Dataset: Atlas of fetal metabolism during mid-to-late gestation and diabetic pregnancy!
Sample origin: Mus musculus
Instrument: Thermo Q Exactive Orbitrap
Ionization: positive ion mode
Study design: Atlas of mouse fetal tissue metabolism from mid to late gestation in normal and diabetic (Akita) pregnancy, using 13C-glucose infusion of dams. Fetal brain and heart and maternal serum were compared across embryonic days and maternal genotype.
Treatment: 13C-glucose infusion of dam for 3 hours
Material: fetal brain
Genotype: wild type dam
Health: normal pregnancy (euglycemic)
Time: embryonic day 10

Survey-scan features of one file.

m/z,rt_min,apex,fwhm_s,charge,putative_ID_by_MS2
590.3585,1.36,1.5e6,9,1,
518.3375,1.36,6.3e5,12,-,
504.3219,1.41,7.2e7,14,1,
904.5870,1.41,2.5e6,17,1,
487.2949,1.41,2.3e6,17,1,
637.3013,1.41,1.7e6,17,-,
72.7027,1.41,1.5e6,14,-,
766.5321,1.41,1.2e6,17,1,
836.5408,1.41,1.1e6,14,1,
812.5410,1.41,6.9e5,14,-,
672.3402,1.41,6.1e5,14,1,
72.8142,1.41,5.1e5,14,-,
876.5564,1.41,4.5e5,31,-,
788.5435,1.41,4.4e5,17,-,
290.1880,1.41,4.1e5,14,-,
748.5238,1.41,4.1e5,31,-,
540.4242,1.41,4.1e5,23,-,
808.5097,1.41,3.8e5,14,-,
334.4777,1.41,3.5e5,34,-,
973.5835,1.41,3.3e5,14,-,
762.5261,1.41,3.2e5,14,-,
654.3294,1.46,2.5e7,17,1,
638.3345,1.46,8.8e6,14,1,
806.5662,1.46,3.7e6,25,1,
902.5763,1.46,2.8e6,20,1,
780.5508,1.46,2.2e6,25,1,
832.5809,1.46,1.4e6,22,1,
256.8496,1.46,1.3e6,14,3,
680.4778,1.46,1.3e6,17,1,
801.5496,1.46,1.3e6,14,1,
351.2417,1.46,1.2e6,14,3,
621.3078,1.46,1.0e6,23,1,
389.2521,1.46,9.2e5,14,3,
441.7861,1.46,8.8e5,20,2,
742.6337,1.46,8.0e5,14,-,
294.8597,1.46,7.8e5,11,-,
527.3349,1.46,7.7e5,17,-,
750.5376,1.46,7.1e5,17,1,
740.5189,1.46,7.1e5,25,1,
764.5194,1.46,6.6e5,22,1,
790.5329,1.46,6.3e5,22,1,
544.3613,1.46,6.1e5,20,1,
628.1931,1.46,5.3e5,11,-,
724.5252,1.46,5.3e5,31,-,
70.9255,1.46,5.0e5,11,-,
792.5499,1.46,4.9e5,31,-,
362.9851,1.46,4.6e5,20,-,
854.5670,1.46,4.2e5,14,-,
583.3765,1.46,4.2e5,11,2,
702.2107,1.46,3.8e5,11,1,
350.2052,1.46,3.5e5,11,-,
716.5198,1.46,3.5e5,14,-,
434.7786,1.46,3.5e5,28,-,
663.4511,1.46,3.4e5,11,-,
742.5359,1.46,3.3e5,31,-,
445.9688,1.46,3.2e5,17,-,
502.3145,1.50,4.1e7,22,1,C29H44NO6+
758.5664,1.50,1.5e7,28,1,
782.5662,1.50,8.1e6,25,1,
784.5814,1.50,6.5e6,25,1,
485.2878,1.50,5.8e6,25,1,
768.5666,1.50,5.6e6,17,1,
786.5975,1.50,5.2e6,28,1,PC 36:2; C44H84NO8P [M+H]+
918.5739,1.50,4.9e6,17,1,
808.5815,1.50,4.9e6,22,1,
730.5352,1.50,4.2e6,28,1,
756.5508,1.50,4.0e6,28,1,
810.5965,1.50,3.4e6,28,1,
452.3200,1.50,3.1e6,22,1,
704.5197,1.50,2.6e6,31,1,
384.7705,1.50,2.1e6,20,2,
300.1976,1.50,1.6e6,25,2,
619.6110,1.50,1.6e6,22,1,
450.3774,1.50,1.5e6,31,1,
338.3403,1.50,1.5e6,31,-,
834.5968,1.50,1.5e6,22,1,
376.3406,1.50,1.5e6,31,-,
830.5666,1.50,1.1e6,22,1,
371.3141,1.50,1.1e6,17,-,
81.3939,1.50,9.6e5,25,-,
678.5038,1.50,8.6e5,25,-,
84.5084,1.50,8.3e5,22,-,
766.5586,1.50,8.3e5,25,-,
84.2845,1.50,7.9e5,25,-,
526.3593,1.50,7.4e5,17,2,
467.2773,1.50,6.9e5,17,-,
419.3140,1.50,6.4e5,22,-,
804.5508,1.50,6.2e5,22,-,
359.3141,1.50,6.0e5,25,-,
916.5578,1.50,5.8e5,19,1,
337.1997,1.50,5.6e5,28,-,
728.5205,1.50,5.6e5,19,1,
744.5506,1.50,5.6e5,25,-,
384.5805,1.50,4.8e5,14,-,
746.5658,1.50,4.8e5,28,-,
714.6031,1.50,4.3e5,39,-,
81.5054,1.50,4.3e5,25,-,
86.9511,1.50,4.1e5,25,-,
794.6013,1.50,4.1e5,17,-,
900.5615,1.50,3.9e5,14,-,
84.6199,1.50,3.7e5,28,-,
488.3568,1.50,3.4e5,11,-,
420.3174,1.50,3.3e5,11,-,
85.3955,1.50,3.2e5,14,-,
84.3960,1.50,3.2e5,22,-,
732.5508,1.55,1.8e7,28,1,
760.5818,1.55,1.7e7,31,1,PC 34:1; C42H82NO8P [M+H]+
734.5655,1.55,6.8e6,31,1,
706.5353,1.55,5.2e6,25,1,PC 30:0; C38H76NO8P [M+H]+
310.3091,1.55,3.2e6,31,1,
282.2908,1.55,2.1e6,19,-,
282.1535,1.55,2.0e6,11,2,
299.2570,1.55,1.8e6,19,1,
468.1893,1.55,1.7e6,19,1,
466.1739,1.55,1.4e6,22,1,
836.6120,1.55,1.1e6,25,1,
451.1622,1.55,1.1e6,19,-,
388.3407,1.55,9.7e5,22,1,
288.2523,1.55,8.9e5,17,-,
379.2465,1.55,8.4e5,25,-,
399.2491,1.55,7.7e5,17,-,
563.7055,1.55,7.7e5,20,1,
391.2828,1.55,6.9e5,25,-,
282.2198,1.55,6.7e5,26,-,
297.2413,1.55,6.2e5,22,-,
280.1396,1.55,5.1e5,14,-,
362.7575,1.55,4.9e5,20,-,
355.2830,1.55,4.8e5,17,-,
325.3201,1.55,4.6e5,25,-,
589.5642,1.55,4.6e5,31,-,
364.3407,1.55,4.2e5,19,-,
482.4035,1.55,4.0e5,34,-,
438.3773,1.55,3.9e5,31,-,
323.3045,1.55,3.9e5,22,-,
600.4655,1.55,3.6e5,22,-,
91.2856,1.55,3.5e5,25,-,
282.2778,1.59,5.8e8,28,1,
563.5489,1.59,2.8e8,25,1,
299.3044,1.59,2.8e7,28,1,C18H39N2O+
284.2935,1.59,1.6e7,31,1,
263.2360,1.59,5.8e6,28,1,C18H31O+
265.2516,1.59,3.5e6,28,1,
591.5799,1.59,3.1e6,28,1,
271.2257,1.59,1.2e6,19,1,
70.5687,1.59,1.0e6,31,-,
703.5723,1.59,1.0e6,31,1,
754.5352,1.59,9.4e5,25,1,
593.5962,1.59,8.8e5,28,1,
746.6025,1.59,7.1e5,25,1,
293.1897,1.59,6.3e5,25,-,
286.2364,1.59,6.1e5,22,-,
140.8854,1.59,5.7e5,28,-,
348.2002,1.59,5.6e5,20,-,
394.3512,1.59,5.5e5,26,-,
341.3149,1.59,4.6e5,22,-,
718.5355,1.59,4.4e5,34,-,
373.2933,1.59,3.9e5,28,-,
532.3834,1.59,3.7e5,11,-,
702.5041,1.59,3.5e5,25,-,
313.2361,1.59,3.5e5,20,-,
70.0650,1.59,3.5e5,25,-,
320.3149,1.59,3.4e5,19,-,
564.6119,1.59,3.3e5,22,-,
226.2156,1.59,3.2e5,31,-,
212.2001,1.59,3.2e5,31,-,
280.2626,1.64,1.6e8,28,1,
561.5335,1.64,6.3e7,25,1,
537.5335,1.64,3.3e7,25,1,C34H69N2O2+
297.2888,1.64,1.8e7,28,1,
298.2728,1.64,9.2e6,22,1,
559.5179,1.64,4.9e6,25,1,
535.5180,1.64,3.7e6,25,1,
404.2179,1.64,3.4e6,25,1,
282.3291,1.64,3.3e6,19,1,
243.1821,1.64,3.2e6,28,2,
282.2943,1.64,2.9e6,34,-,
563.5949,1.64,1.6e6,28,-,
304.1741,1.64,1.5e6,17,-,
511.5184,1.64,1.4e6,25,-,
390.3198,1.64,1.3e6,28,1,
563.4015,1.64,1.3e6,31,1,
282.3078,1.64,1.2e6,28,-,
563.6858,1.64,1.1e6,31,1,
245.2255,1.64,1.1e6,28,-,
282.3034,1.64,8.8e5,28,-,
282.2521,1.64,7.3e5,31,-,
267.1216,1.64,7.0e5,22,-,
270.2418,1.64,6.5e5,22,-,
563.4900,1.64,6.4e5,22,-,
184.1690,1.64,6.1e5,25,-,
540.5518,1.64,5.9e5,22,-,
336.3094,1.64,5.1e5,17,-,
404.1774,1.64,4.8e5,20,-,
312.3247,1.64,4.7e5,31,-,
350.3252,1.64,4.7e5,20,-,
71.0851,1.64,4.6e5,17,-,
485.3565,1.64,4.5e5,20,-,
348.3095,1.64,4.4e5,25,-,
273.2890,1.64,4.3e5,28,-,
375.3091,1.64,4.2e5,22,-,
